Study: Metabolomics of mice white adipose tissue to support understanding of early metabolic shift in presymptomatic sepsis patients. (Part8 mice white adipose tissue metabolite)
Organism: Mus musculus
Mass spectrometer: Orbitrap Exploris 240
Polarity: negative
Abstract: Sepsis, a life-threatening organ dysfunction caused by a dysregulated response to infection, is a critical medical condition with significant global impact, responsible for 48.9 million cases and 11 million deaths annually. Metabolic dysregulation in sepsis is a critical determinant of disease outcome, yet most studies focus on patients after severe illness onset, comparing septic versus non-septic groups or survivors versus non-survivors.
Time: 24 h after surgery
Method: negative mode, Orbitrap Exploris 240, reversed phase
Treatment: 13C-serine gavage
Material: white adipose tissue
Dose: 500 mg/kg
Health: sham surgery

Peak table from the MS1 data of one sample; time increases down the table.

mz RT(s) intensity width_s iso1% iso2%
185.884 310 4.0e4 16 - -
398.950 311 1.1e5 3 - -
453.960 311 9.1e4 3 - -
399.009 311 8.6e4 3 - -
379.937 311 7.4e4 3 - -
496.934 311 7.3e4 3 - -
394.006 311 6.5e4 3 - -
483.221 311 6.4e4 3 - -
464.996 311 6.2e4 3 - -
339.053 311 5.5e4 3 - -
373.948 311 4.7e4 3 - -
400.946 311 4.6e4 3 - -
463.989 311 3.9e4 3 - -
287.055 312 2.2e5 3 - -
319.066 312 1.7e5 3 - -
367.048 312 9.3e4 3 - -
343.199 312 9.1e4 3 - -
289.052 312 8.2e4 3 - -
252.076 312 7.7e4 3 - -
314.074 312 6.6e4 3 - -
182.046 312 5.7e4 3 - -
435.955 312 4.9e4 3 - -
409.078 312 4.8e4 3 - -
449.968 313 8.7e4 3 - -
899.030 313 7.9e4 3 90 -
357.226 313 6.1e4 3 - -
459.997 314 2.9e5 3 - -
559.922 314 1.7e5 3 - -
504.995 314 1.4e5 3 15 -
382.054 314 1.2e5 3 - -
743.349 314 5.8e4 3 - -
332.031 314 1.2e5 3 - -
402.113 314 7.1e4 3 - -
308.125 314 7.1e4 3 - -
329.220 314 5.7e4 4 - -
324.097 314 5.7e4 3 - -
371.071 315 2.0e5 3 - -
627.169 315 1.2e5 3 - -
311.974 315 9.1e4 3 - -
302.066 316 2.8e5 3 - -
400.983 316 2.7e5 3 41 31
329.085 316 2.6e5 3 - -
390.954 316 2.4e5 3 23 58
334.077 316 1.6e5 3 - -
366.014 316 1.0e5 3 - -
426.931 316 9.4e4 3 - -
304.063 316 9.3e4 3 - -
428.928 316 9.2e4 3 - -
511.945 316 7.2e4 3 - -
281.114 316 6.8e4 3 - -
480.007 316 5.4e4 3 - -
396.047 316 4.8e4 3 - -
329.183 316 4.2e4 3 - -
211.918 318 1.7e5 5 - -
180.973 318 1.6e5 32 - -
221.842 318 1.5e5 6 - -
187.861 318 1.5e5 16 - -
177.957 318 1.3e5 17 - -
326.830 318 1.3e5 4 - -
183.848 318 1.2e5 23 - -
182.897 318 9.5e4 5 - -
185.845 318 9.0e4 18 - -
153.900 318 8.4e4 5 - -
335.862 318 4.2e4 7 - -
251.104 318 3.0e5 3 - -
221.947 318 2.9e5 26 - -
229.874 318 2.7e5 16 - -
219.845 318 2.2e5 16 - -
207.837 318 2.0e5 4 - -
205.840 318 1.9e5 4 - -
197.902 318 1.7e5 7 - -
344.183 318 1.4e5 3 - -
157.872 318 1.3e5 5 - -
233.097 318 1.3e5 3 - -
123.902 318 9.3e4 5 - -
167.928 318 9.2e4 7 - -
357.961 318 8.8e4 3 - -
163.847 318 8.6e4 3 - -
161.850 318 7.2e4 5 - -
168.836 318 7.2e4 7 - -
197.808 318 6.8e4 5 - -
129.867 318 6.5e4 4 - -
238.875 318 6.5e4 5 - -
199.899 318 6.3e4 7 - -
219.863 318 6.3e4 5 - -
209.834 318 6.1e4 3 - -
133.907 318 5.9e4 5 - -
201.889 318 5.4e4 4 - -
153.913 318 5.3e4 5 - -
248.904 318 5.2e4 6 - -
187.873 318 4.9e4 6 - -
148.879 318 4.8e4 5 - -
91.912 318 4.4e4 5 - -
195.811 318 4.3e4 5 - -
141.868 318 4.2e4 6 - -
213.915 318 4.0e4 7 - -
228.846 318 3.9e4 5 - -
350.034 319 2.4e5 3 - -
340.005 319 1.5e5 3 26 63
365.135 319 9.9e4 3 - -
